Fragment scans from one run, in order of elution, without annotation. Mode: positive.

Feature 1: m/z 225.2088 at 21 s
    60.0822:6
    82.9447:4
    88.1133:19
    102.1284:100
    104.9935:9
    112.8975:4
    123.0533:3
    133.0635:3
    141.0652:3
    148.0381:4
    151.0276:3
    151.0551:3
    166.0502:4
    179.0488:4
    183.1128:4
    193.0865:7
    197.0985:4
    207.0448:8
    207.1013:4
    207.1478:3
    208.0626:3
    225.2089:19

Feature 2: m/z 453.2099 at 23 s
    112.8963:2
    114.8914:1
    272.8273:1
    294.8692:1
    354.0497:1
    355.0536:13
    370.0239:4
    371.0288:33
    379.0290:2
    393.0704:1
    453.2088:100

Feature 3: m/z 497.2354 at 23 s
    136.9394:17
    218.9431:11
    234.9160:10
    235.0170:1
    300.9486:6
    301.0317:1
    316.9189:21
    317.0958:1
    332.8920:4
    398.9220:6
    399.0150:1
    399.1033:1
    414.8920:1
    414.9139:1
    437.0017:2
    497.2344:100

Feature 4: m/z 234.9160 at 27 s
    136.9408:100
    179.1086:2
    234.9181:25

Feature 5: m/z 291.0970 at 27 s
    79.0564:1
    94.9313:1
    161.1356:1
    162.1333:1
    164.1397:1
    185.0935:1
    189.0993:1
    192.9049:1
    192.9681:1
    198.1277:1
    203.1003:1
    209.1093:3
    209.1244:1
    231.0839:1
    249.1336:1
    255.1116:1
    256.1485:2
    273.1137:4
    273.1796:2
    274.1713:2
    291.0979:100

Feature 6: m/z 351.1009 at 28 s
    171.1198:1
    186.9998:3
    213.1305:1
    253.1075:3
    253.1249:1
    253.1406:1
    269.0100:2
    269.0314:1
    269.0688:4
    269.1075:3
    269.1408:1
    283.0455:4
    291.0288:2
    291.0742:1
    291.0970:3
    291.1387:4
    291.1946:1
    317.0609:1
    333.1977:2
    334.1129:2
    334.1594:1
    351.1002:100

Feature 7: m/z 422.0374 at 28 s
    84.0864:1
    88.1173:1
    119.0454:1
    166.0811:1
    194.0917:1
    237.9996:1
    267.1071:1
    285.1262:5
    286.0310:1
    333.9259:2
    354.0421:1
    377.9278:5
    383.9751:6
    387.1900:2
    387.2411:1
    387.2633:2
    405.1211:2
    405.1392:6
    405.1826:1
    405.1910:1
    405.2262:1
    422.0381:100

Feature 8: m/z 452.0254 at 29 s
    137.9859:7
    183.0361:8
    219.1752:6
    229.0012:12
    329.1524:9
    332.0583:100
    332.1248:9
    354.0524:43
    370.0244:82
    378.0969:13
    392.0864:23
    396.0964:12
    399.2817:7
    417.2638:7
    417.2828:6
    417.3070:11
    417.3335:10
    434.1552:13
    435.1692:28
    435.2117:15
    435.2866:6
    435.3263:8

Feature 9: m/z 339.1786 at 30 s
    98.9781:18
    102.1293:40
    119.0814:22
    129.0560:44
    135.0803:28
    147.0617:58
    158.9991:66
    205.1055:23
    207.0641:75
    208.0675:42
    208.0774:31
    219.0182:25
    219.0538:29
    256.1674:24
    257.1494:31
    278.9627:27
    279.0345:34
    281.1275:19
    281.1440:45
    304.1277:100
    321.2437:33
    322.1549:20

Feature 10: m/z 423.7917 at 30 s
    221.1623:21
    303.0466:25
    326.2106:100
    330.9225:9
    347.0233:67
    352.1428:63

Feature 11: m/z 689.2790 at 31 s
    303.1452:6
    409.1603:57
    415.2194:2
    416.2113:3
    425.1351:100
    426.1392:3
    427.1399:3
    432.2261:3
    437.1942:27
    453.1638:26
    454.1639:3
    455.1605:3

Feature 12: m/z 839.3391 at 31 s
    425.1346:48
    453.1649:100
    839.3347:12

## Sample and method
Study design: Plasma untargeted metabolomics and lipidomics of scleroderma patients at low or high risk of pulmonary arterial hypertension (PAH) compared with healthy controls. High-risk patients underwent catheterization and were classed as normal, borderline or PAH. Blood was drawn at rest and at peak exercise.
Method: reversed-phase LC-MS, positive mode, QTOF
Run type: pooled QC
Data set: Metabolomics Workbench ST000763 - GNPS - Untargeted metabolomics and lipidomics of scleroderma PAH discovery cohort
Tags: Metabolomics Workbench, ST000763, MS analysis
